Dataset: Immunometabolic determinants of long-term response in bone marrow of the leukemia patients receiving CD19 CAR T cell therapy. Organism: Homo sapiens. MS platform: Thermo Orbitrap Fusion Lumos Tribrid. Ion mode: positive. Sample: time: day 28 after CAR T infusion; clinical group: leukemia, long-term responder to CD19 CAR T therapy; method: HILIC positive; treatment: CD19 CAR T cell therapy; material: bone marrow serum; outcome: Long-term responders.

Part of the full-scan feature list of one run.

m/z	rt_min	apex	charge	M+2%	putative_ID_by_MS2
466.4253	0.99	2.6e6	-	-
535.4003	0.99	2.5e6	2	-
279.0749	0.99	2.1e6	-	-
354.2852	0.99	2.0e6	-	-
355.2843	1.00	6.2e7	1	-	C21H39O4+
390.3215	1.00	1.5e7	1	-
373.2948	1.00	1.3e7	-	-	C21H41O5+
456.3530	1.00	1.2e7	1	-	C22H50NO8+
477.3583	1.00	8.8e6	2	-
616.4629	1.00	8.1e6	-	-
579.4264	1.00	7.0e6	-	-
528.8940	1.00	6.5e6	-	-
448.3374	1.00	5.6e6	2	-
368.0873	1.00	4.7e6	-	-
353.2680	1.00	4.4e6	1	-
407.3885	1.00	4.4e6	-	-
718.5307	1.00	4.3e6	-	-
557.4131	1.00	3.9e6	-	-
776.5723	1.00	3.8e6	-	-
423.3835	1.00	3.0e6	-	-
608.4475	1.00	2.7e6	-	-
299.1392	1.01	1.0e8	1	-	C17H19N2O3+
585.2701	1.01	4.2e7	1	8
283.1077	1.01	3.1e7	1	-	C16H15N2O3+
499.3715	1.01	1.6e7	2	-
470.3503	1.01	1.5e7	2	-
550.4054	1.01	1.5e7	2	-
199.1692	1.01	1.4e7	-	-
584.2627	1.01	1.4e7	-	-
500.3784	1.01	1.2e7	-	-
181.1588	1.01	1.1e7	-	-
558.4205	1.01	1.0e7	1	-
398.3113	1.01	9.6e6	1	-
581.2393	1.01	9.3e6	1	-
601.4393	1.01	8.2e6	2	-
163.1481	1.01	6.9e6	-	-
660.4891	1.01	6.2e6	-	-
561.4870	1.01	4.0e6	1	-
295.1079	1.01	3.7e6	-	-
315.1341	1.01	3.6e6	-	-
762.5561	1.01	3.6e6	-	-
400.0773	1.01	2.0e8	1	-
415.2116	1.01	6.7e7	1	-
432.2380	1.01	2.6e7	-	-
492.3636	1.01	2.5e7	2	-
521.3844	1.01	2.3e7	2	-
543.3978	1.01	2.3e7	2	-
572.4184	1.01	1.7e7	2	-
119.0855	1.01	1.1e7	-	-
623.4524	1.01	8.6e6	-	-
602.4463	1.01	7.1e6	-	-
441.3296	1.01	5.0e6	2	-
704.5151	1.01	4.2e6	-	-
652.4736	1.01	2.9e6	-	-
533.4561	1.01	2.5e6	-	-
594.5092	1.01	2.1e6	-	-
240.1807	1.02	7.9e7	-	-
281.2475	1.02	5.5e7	1	-	C18H33O2+
299.2583	1.02	4.8e7	1	-
514.3767	1.02	3.1e7	2	-
565.4106	1.02	2.8e7	2	-
485.3559	1.02	2.4e7	-	-
263.2370	1.02	2.2e7	1	-
463.3428	1.02	1.9e7	2	-
594.4320	1.02	1.6e7	-	-
253.2526	1.02	1.4e7	1	-
442.3372	1.02	1.0e7	-	-
245.2265	1.02	9.8e6	-	-
575.4670	1.02	9.3e6	1	-
118.0650	1.02	6.4e6	-	-
91.0542	1.02	5.8e6	-	-
263.2118	1.02	5.7e6	-	-
295.2270	1.02	4.5e6	-	-
557.4563	1.02	4.1e6	-	-
223.1694	1.02	3.7e6	-	-
81.0698	1.02	3.6e6	-	-
109.1011	1.02	3.5e6	-	-
179.1431	1.02	3.2e6	-	-
523.4354	1.02	3.2e6	-	-
495.4045	1.02	3.2e6	-	-
505.4251	1.02	2.9e6	-	-
161.1325	1.02	2.6e6	-	-
153.1274	1.02	2.6e6	-	-
592.4935	1.02	2.4e6	-	-
133.1012	1.02	2.3e6	-	-
189.1638	1.02	2.2e6	-	-
477.3934	1.02	1.9e6	-	-
149.0961	1.02	1.9e6	-	-
279.2319	1.03	4.6e7	1	-
577.4824	1.03	2.1e7	1	-
456.3351	1.03	1.6e7	-	-
297.2426	1.03	1.0e7	-	-
435.3470	1.03	1.0e7	-	-
559.4720	1.03	9.2e6	-	-
391.3572	1.03	7.9e6	-	-
579.4969	1.03	7.8e6	1	-
277.2163	1.03	7.7e6	1	-
612.5195	1.03	7.4e6	-	-
405.3729	1.03	7.1e6	1	-
95.0855	1.03	6.7e6	-	-
